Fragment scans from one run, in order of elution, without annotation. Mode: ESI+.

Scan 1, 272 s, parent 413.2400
87.0443/48  89.0599/47  101.0599/40  105.0701/39  127.0756/100  173.0962/46  215.1077/41  303.1226/39  331.1179/41  331.1542/46  349.1262/58  359.1484/50  377.1225/45  378.1646/57

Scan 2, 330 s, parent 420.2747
93.0700/57  95.0495/71  109.0649/66  121.0648/61  135.0810/59  146.0958/98  173.0966/56  317.1372/55  339.1466/72  353.1228/70  385.1608/100  402.1527/59  402.1926/76  403.1810/94

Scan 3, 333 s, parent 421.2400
105.0702/7  119.0855/6  211.1124/6  237.1272/6  241.1216/5  297.1474/6  339.1581/8  343.1550/7  357.1692/8  385.1659/8  389.1661/6  389.2118/6  403.1821/10  421.2376/100

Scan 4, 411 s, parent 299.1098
81.0701/22  107.0857/24  109.0650/24  133.1012/26  141.0546/29  161.0963/25  175.1124/28  193.1221/24  203.1066/34  207.1017/27  221.1171/31  235.1313/23  249.1122/22  299.1083/100

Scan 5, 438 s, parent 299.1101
81.0701/32  105.0700/33  107.0856/39  119.0859/47  121.1013/33  133.1012/43  147.0806/32  147.1173/37  161.0964/61  179.1069/32  189.0912/49  207.1382/37  221.1174/58  299.1071/100

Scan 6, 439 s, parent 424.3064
301.1437/6  329.1389/8  329.1757/5  343.1574/6  343.1854/5  361.1648/6  371.1890/5  375.1388/7  389.1537/11  389.2032/9  406.2966/6  407.1623/10  407.2105/6  424.3067/100

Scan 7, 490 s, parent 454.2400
87.0443/45  99.0441/100  281.1538/43  327.1595/50  341.1754/60  359.1480/43  359.1872/45  369.1689/51  387.1821/73  405.1526/49  405.1984/71  419.2098/75  437.2166/57  447.3479/45

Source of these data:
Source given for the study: environmental samples
Mass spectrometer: Q Exactive
Sample: extract: solid-phase extraction (PPL); setting: coral reef, Moorea; material: reef seawater dissolved organic matter (PPL extract)
Title: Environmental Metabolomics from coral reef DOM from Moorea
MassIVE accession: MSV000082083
